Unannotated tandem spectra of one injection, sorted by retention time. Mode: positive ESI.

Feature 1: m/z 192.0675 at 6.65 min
> 25 %:
187.0593 178.0566
5–25 %:
192.0680 190.0657 189.0551 180.0550 178.2313 171.0464 169.2059 169.0590 160.0468 159.8212 157.0514 156.0870 154.0278 151.0386
≤ 5 %:
162.0251 123.0769

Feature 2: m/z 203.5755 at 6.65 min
> 25 %:
201.0708 187.0609 178.0560
5–25 %:
202.0748 192.0641 190.0678 179.0578 169.0548
≤ 5 %:
199.0678 178.7795 123.0879

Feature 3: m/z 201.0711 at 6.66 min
> 25 %:
201.0722 187.0603 178.0562
5–25 %:
197.0065 195.0538 194.0671 192.2364 192.0663 189.0489 176.9780 162.0475 149.0347 146.9546 128.0654
≤ 5 %:
199.0636 192.1912 160.9628 115.0513

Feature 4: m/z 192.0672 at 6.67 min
> 25 %:
190.0666 187.0601 178.0588
5–25 %:
192.0704 181.0610 181.0354 180.0573 179.0590 178.1956 174.1353 171.0395 169.0508 161.0627 161.0243 140.0430 128.9964 124.9985
≤ 5 %:
183.0745

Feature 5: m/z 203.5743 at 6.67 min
> 25 %:
201.0715 190.0640 187.0602 178.0559
5–25 %:
192.0657 191.0678 179.0599 178.2282 169.0499 148.0409
≤ 5 %:
192.8041 187.1575 185.0664 183.0182 162.0462 151.0397 139.0340 113.8507

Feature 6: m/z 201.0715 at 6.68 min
> 25 %:
201.0729 187.0599 178.0529 176.9778
5–25 %:
190.0655 190.0178 184.9997 178.9758 177.9776 177.0514 171.9786 170.0716 169.0399 168.9861 159.0305 149.0318 143.0754 114.9737

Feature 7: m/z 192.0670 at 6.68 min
> 25 %:
187.0572 178.0570 169.0522
5–25 %:
183.0779 176.9985 166.8898 162.0408 158.0457 153.0745 148.0483 125.0061 97.9945
≤ 5 %:
175.0397 156.8306 155.8581 150.8992 149.9501 131.0499

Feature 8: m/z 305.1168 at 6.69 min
> 25 %:
291.1038 282.1039 267.0962
5–25 %:
303.1146 295.1005 294.1024 286.2996 282.9052 282.3391 279.0505 263.0606 259.1000 253.0768 245.1124 185.0459 175.0324 169.0640 94.0528

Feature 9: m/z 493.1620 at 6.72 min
> 25 %:
493.1576
5–25 %:
465.0168 308.0959 269.0660 267.0962 266.0824 265.0785 251.0691
≤ 5 %:
490.7386 457.3993 448.0773 380.8582 365.1170 359.8607 262.8850 245.1188 216.8861 214.9251

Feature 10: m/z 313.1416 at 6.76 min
> 25 %:
313.1434 257.0808
5–25 %:
285.1507 271.0992 229.0865 229.0513 215.0381 149.0576
≤ 5 %:
274.9142 269.9141 255.0565 251.9090 217.0472 215.0651 213.0907 189.0527 175.0378 87.0554

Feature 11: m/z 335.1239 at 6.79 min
> 25 %:
335.1259
5–25 %:
326.2176 319.2541 308.9565 300.9000 299.9060 294.9017 291.8533 291.1500 258.8903 252.7151 246.1270 229.0780 215.1729 150.0426 149.1264 149.0556 149.0090

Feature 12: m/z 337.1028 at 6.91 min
> 25 %:
337.1066
5–25 %:
335.2105 312.9150 308.9055 290.8920 262.9566 262.9153 231.9648 216.9894 177.1151 124.9876
≤ 5 %:
330.9242 326.9158 294.9142 278.0610 253.1420 249.1863 229.0802

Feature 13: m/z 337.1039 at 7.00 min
> 25 %:
337.1017
5–25 %:
335.2524 335.2159 325.9960 316.8762 312.9186 311.2749 306.9050 301.9844 270.9606 261.1008 244.9866 206.9228 205.1954 187.0448 111.0541 99.9834 97.0994

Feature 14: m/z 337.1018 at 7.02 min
> 25 %:
337.1044
5–25 %:
330.6808 329.8840 324.0924 322.8673 314.9142 311.8847 310.9695 306.0689 282.9027 281.8931 270.9324 253.8981 251.1366 248.9494 131.0901 130.0734 121.0236

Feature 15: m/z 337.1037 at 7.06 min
> 25 %:
337.1049
5–25 %:
335.1232 335.0718 333.0675 332.8511 327.3583 326.3788 321.0404 311.0227 308.9061 299.8913 294.9271 294.0310 226.9566 185.8939 179.1377 174.1010 97.1041

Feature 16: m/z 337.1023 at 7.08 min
> 25 %:
337.0982
5–25 %:
335.1195 322.0186 316.9059 314.9615 311.1886 308.8882 295.9187 294.9225 271.9114 258.9449 245.9966 223.0684 222.0335 221.1190 211.0827 199.1659 189.1605

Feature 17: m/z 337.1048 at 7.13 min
> 25 %:
337.1059
5–25 %:
332.9073 331.6906 325.8965 314.9312 313.9153 295.8645 294.9031 289.9974 269.9232 258.8982 257.0239 254.8827 230.0862 218.8976 200.9379 186.0723 121.0531

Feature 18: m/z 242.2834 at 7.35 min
> 25 %:
242.2838
≤ 5 %:
232.9263 224.1884 222.0178 218.9936 218.9687 211.0716 210.0984 202.1832 189.0544 174.0050 167.0674 162.0991 116.0178 105.0296 99.1095 85.0991 83.0846

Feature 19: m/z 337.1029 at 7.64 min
> 25 %:
337.1014
5–25 %:
335.1762 330.8976 326.9088 326.8747 314.9214 308.9056 301.9071 301.8369 277.8833 274.0935 232.8585 230.9332 216.0451 177.0441 167.1052 143.0291
≤ 5 %:
290.8929

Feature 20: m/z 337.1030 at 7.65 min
> 25 %:
337.1027
5–25 %:
321.3739 314.9159 308.9075 295.9145 291.2256 291.0068 285.0394 267.9180 266.9543 265.0555 248.8855 240.9238 224.0916 202.0048 197.0149 183.0591 147.0386

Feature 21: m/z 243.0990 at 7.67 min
> 25 %:
243.0956 229.0778 201.0545 189.0564 131.0459
5–25 %:
230.9338 219.9557 211.0739 203.0557 191.9415 190.0509 187.0380 175.0295 171.0430 170.9567 146.8959 145.0574 101.9500

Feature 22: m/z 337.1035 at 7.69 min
> 25 %:
337.1012 299.9057
5–25 %:
322.3914 318.8911 311.8977 308.9142 302.9713 302.0928 297.9207 290.9011 275.9686 275.8949 272.8874 229.2339 220.9053 204.9995 134.9429 80.9443

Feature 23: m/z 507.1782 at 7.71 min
> 25 %:
507.1749 266.0865 265.0833
5–25 %:
488.2050 487.2079 465.1262 463.4703 455.9810 446.4389 416.0907 402.0924 399.1100 376.7928 374.8047 350.8641 312.3728 261.1819 252.0850

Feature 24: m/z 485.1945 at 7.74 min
> 25 %:
485.1971 203.0650 189.0535 131.0459
5–25 %:
377.1026 363.0849 309.1483 283.1344 269.1157 255.1002 231.0940 229.0877 199.0307 187.0357 173.0570 159.0418
≤ 5 %:
217.0832 177.0457

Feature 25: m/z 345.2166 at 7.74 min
> 25 %:
345.2191 233.0886
5–25 %:
343.0805 331.9163 312.9750 303.9312 299.2602 275.9670 271.0760 269.0518 248.9429 246.2082 234.0872 222.9260 218.9327 120.9671 98.9813 88.0759

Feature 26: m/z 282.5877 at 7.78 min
> 25 %:
280.0813 271.0791 262.0753
5–25 %:
272.0926 252.0591 186.0526 177.0514
≤ 5 %:
275.0578 273.0443 271.2949 269.9226 251.0618 234.9542 194.9407 183.0717 165.0688 95.0819 79.0518

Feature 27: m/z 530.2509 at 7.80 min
> 25 %:
486.1931 485.1968 203.0691 189.0521
5–25 %:
530.2444 487.1945 391.1039 378.0986 377.0939 363.0809 284.1382 283.1328 269.1151 255.0976 215.0677 190.0568 187.0406 131.0475

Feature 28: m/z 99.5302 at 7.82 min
> 25 %:
96.0082 82.0123 80.9694

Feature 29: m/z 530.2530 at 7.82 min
> 25 %:
486.1986 485.1987 283.1298 203.0684 189.0529
5–25 %:
530.2557 510.0634 389.0989 300.8586 283.1616 279.0310 269.1246 267.1023 255.1018 229.0861 217.0831 200.0409 175.0370

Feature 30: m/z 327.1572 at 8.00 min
> 25 %:
327.1588 239.0678
5–25 %:
298.1129 297.1108 286.1116 285.1092 271.0975 255.0641 253.0826 241.0485 211.0703
≤ 5 %:
283.1692 257.0806 240.0704 214.0622 203.0211 183.0808 155.0818

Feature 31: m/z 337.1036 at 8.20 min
> 25 %:
337.1066
5–25 %:
335.1871 330.7084 310.9962 304.1443 297.9908 294.9185 290.9065 278.0967 270.9278 264.9401 253.0550 249.0647 236.1433 234.1491 219.1752 171.1165 148.9167

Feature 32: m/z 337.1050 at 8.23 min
> 25 %:
337.1021 234.1438
5–25 %:
328.9202 324.0966 318.9102 316.0062 312.9074 308.9198 299.9047 298.3017 290.8997 266.9468 260.9034 235.1479 232.9225 207.8653 178.0886 167.0168

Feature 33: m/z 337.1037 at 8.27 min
> 25 %:
337.1025
5–25 %:
331.9505 330.9216 318.3767 312.9335 310.8900 302.8683 280.9339 263.8906 261.8731 258.8765 253.1442 214.8721 178.0218 175.1402 147.0399 133.1023 120.0566

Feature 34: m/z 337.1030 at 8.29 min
> 25 %:
337.1034
5–25 %:
326.9147 315.9857 309.9144 301.9225 300.8938 290.8972 289.9224 278.8915 259.0937 239.8858 232.0044 230.9379 229.0810 195.0513 179.0637 171.1352 166.0121

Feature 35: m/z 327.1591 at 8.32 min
> 25 %:
327.1593 271.0975
5–25 %:
305.0438 302.3365 297.1192 296.9066 285.1086 271.0693 265.9223 261.9280 241.0444 233.8752 226.0612 214.9084 213.0525 201.0608 185.0882 156.0959

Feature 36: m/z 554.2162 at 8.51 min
> 25 %:
554.2177
5–25 %:
339.1009 338.0981 311.1101 310.1060
≤ 5 %:
540.4965 536.6796 500.5113 448.8124 426.8847 426.7420 377.8811 373.3074 299.6792 293.0963 284.0444 280.0545 242.0433

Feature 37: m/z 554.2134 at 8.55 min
> 25 %:
554.2175
5–25 %:
339.1056 338.1043 311.1100 310.1069 280.0561
≤ 5 %:
530.0098 513.3192 455.8546 411.1068 371.3325 337.0977 312.1123 310.0668 295.0816 292.0947 267.0318 184.0826

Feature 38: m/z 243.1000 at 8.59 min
> 25 %:
237.9696 236.0873 230.9292 230.0482 227.0713 223.0193 218.0654 215.9349 213.0100 209.9361 204.9653 203.9214 196.0564 192.1653 189.0535 178.9556 133.0629 107.0825

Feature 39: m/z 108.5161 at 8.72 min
> 25 %:
99.0129 96.0076 87.0029

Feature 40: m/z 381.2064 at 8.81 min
> 25 %:
381.2010
5–25 %:
354.2160 353.2065 352.9040 339.1623 325.1454 283.0958 269.1121 255.0981 241.0758
≤ 5 %:
359.8686 339.1919 295.1487 288.8910 279.1906 273.1477 254.1386 175.1497

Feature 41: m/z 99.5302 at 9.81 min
> 25 %:
97.0087 87.0038
5–25 %:
79.0171

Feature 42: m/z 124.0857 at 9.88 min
> 25 %:
124.0851
≤ 5 %:
82.0248

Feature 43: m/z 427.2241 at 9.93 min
> 25 %:
427.2234
5–25 %:
425.3225 425.2355 415.0474 409.8521 400.2188 396.2426 390.8495 381.6743 376.7917 368.8743 360.8421 349.3326 329.8813 325.1636 265.0796 201.8905 90.9748

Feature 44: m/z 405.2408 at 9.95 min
> 25 %:
405.2424 281.1145 269.1181 255.0991 243.0989 203.0694 189.0533 163.1449
5–25 %:
349.1888 323.1600 295.1317 271.1308 270.1180 256.0987 229.0871 199.0366 164.1472 95.0833

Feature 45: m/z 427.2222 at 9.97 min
> 25 %:
427.2228
5–25 %:
424.3637 420.9894 407.8734 399.3820 388.8467 383.8438 381.8080 367.9677 365.9435 361.8510 347.9293 346.1738 331.8288 269.9069 262.9143 144.0780 117.9946

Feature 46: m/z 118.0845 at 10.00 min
> 25 %:
118.0859
5–25 %:
76.9334

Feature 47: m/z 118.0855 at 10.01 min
> 25 %:
118.0833
5–25 %:
94.9416

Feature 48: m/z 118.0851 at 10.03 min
> 25 %:
118.0859
5–25 %:
93.9579

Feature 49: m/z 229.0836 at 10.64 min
> 25 %:
229.0855
5–25 %:
207.9667 186.9722 175.0356 163.0364 127.0324
≤ 5 %:
211.9807 211.9072 201.0835 201.0497 187.0472 183.0808 159.0426 155.0824 147.0402 142.9886 132.0515 91.9821

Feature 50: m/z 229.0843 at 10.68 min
> 25 %:
229.0855 175.0394
5–25 %:
222.9076 217.9536 214.0642 213.0490 212.1710 201.0563 200.0290 199.0338 159.0445 147.0377 145.0651 119.9726
≤ 5 %:
155.0793 145.9503 118.0303 107.0417

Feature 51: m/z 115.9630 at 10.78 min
> 25 %:
115.9624
5–25 %:
74.9291

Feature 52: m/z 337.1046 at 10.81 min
> 25 %:
337.1038
5–25 %:
335.3001 335.1886 333.8643 310.8362 308.8893 295.0664 294.9044 290.8732 283.8157 276.9391 268.8725 218.9357 199.0980 160.0212 121.0611

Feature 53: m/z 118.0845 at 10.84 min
> 25 %:
118.0859
5–25 %:
94.9375

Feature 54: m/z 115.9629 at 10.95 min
> 25 %:
115.9612
5–25 %:
92.9462

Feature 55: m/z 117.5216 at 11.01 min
> 25 %:
114.0227 105.9204 94.9436 94.0411 76.9197

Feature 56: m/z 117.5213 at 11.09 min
> 25 %:
94.9455 76.9304

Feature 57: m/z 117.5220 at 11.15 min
> 25 %:
97.9471 76.9322

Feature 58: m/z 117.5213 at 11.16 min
> 25 %:
76.9337 74.9357

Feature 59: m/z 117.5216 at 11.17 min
> 25 %:
115.9657 87.0507

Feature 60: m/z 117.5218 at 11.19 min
> 25 %:
117.9557 117.0695 116.9697

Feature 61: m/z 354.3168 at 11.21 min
> 25 %:
354.3136 331.3000 131.0876
5–25 %:
351.3198 340.8728 338.8777 328.8188 296.2836 253.9023 218.9155 177.1189 149.0987 147.0843 145.1024 125.1357 115.9636 107.0518 95.0154

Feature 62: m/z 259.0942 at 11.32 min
> 25 %:
259.0963
5–25 %:
257.1435 255.9027 246.0880 245.0786 244.0749 235.8906 227.0624 218.0477 217.1293 217.0483 205.0459 201.0585 189.0515 188.0399 185.0523 148.0508 135.9744

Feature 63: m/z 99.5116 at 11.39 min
> 25 %:
97.1358 97.0095 88.0043
5–25 %:
96.9933

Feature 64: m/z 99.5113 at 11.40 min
> 25 %:
97.0101
5–25 %:
98.0061 92.9460 79.0005

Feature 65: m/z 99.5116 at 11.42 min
> 25 %:
99.5104 97.0071
5–25 %:
91.4996 87.8800

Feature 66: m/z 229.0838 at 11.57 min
> 25 %:
229.0818
5–25 %:
210.1812 189.0538 186.9725 186.0611 176.0428 175.0372 171.0487 165.0695 163.9626 162.1052 157.0778 141.9845 130.0626 129.0688

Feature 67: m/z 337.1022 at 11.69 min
> 25 %:
337.1019
5–25 %:
334.9296 332.8517 331.8823 321.3073 315.8677 313.8678 312.8744 311.8746 296.3643 285.1155 252.8365 200.8618 162.9072 107.9538
≤ 5 %:
293.0867 292.8423 111.1169

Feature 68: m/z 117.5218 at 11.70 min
> 25 %:
75.9353

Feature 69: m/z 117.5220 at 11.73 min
> 25 %:
115.9637 94.9432 76.9285

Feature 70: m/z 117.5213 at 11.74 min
> 25 %:
77.9244 76.9305

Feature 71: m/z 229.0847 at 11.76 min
> 25 %:
229.0855
5–25 %:
210.8812 206.9857 202.1010 201.0816 201.0260 198.0592 188.0396 185.0582 184.8906 181.9709 175.0169 171.0402 170.0596 163.9630 155.0651 142.9837 129.0687

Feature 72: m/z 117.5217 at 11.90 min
> 25 %:
94.9423 93.9586 76.9293

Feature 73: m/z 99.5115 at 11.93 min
> 25 %:
99.5097 97.0090
5–25 %:
90.5062

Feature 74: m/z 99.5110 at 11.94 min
> 25 %:
97.0084
5–25 %:
98.0072

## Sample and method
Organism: Citrus sinensis
MS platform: maXis 4G
Preparation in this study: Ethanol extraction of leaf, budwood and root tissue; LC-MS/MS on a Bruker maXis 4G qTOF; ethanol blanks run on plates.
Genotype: rootstock Sour Orange
Health: Sick
Material: Leaf
Disease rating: 3
Extract: ethanol
Setting: orchard grove
Strain: Parson Brown scion
Study: UCR citrus survivor study orchard samples 2016 2017
Tags: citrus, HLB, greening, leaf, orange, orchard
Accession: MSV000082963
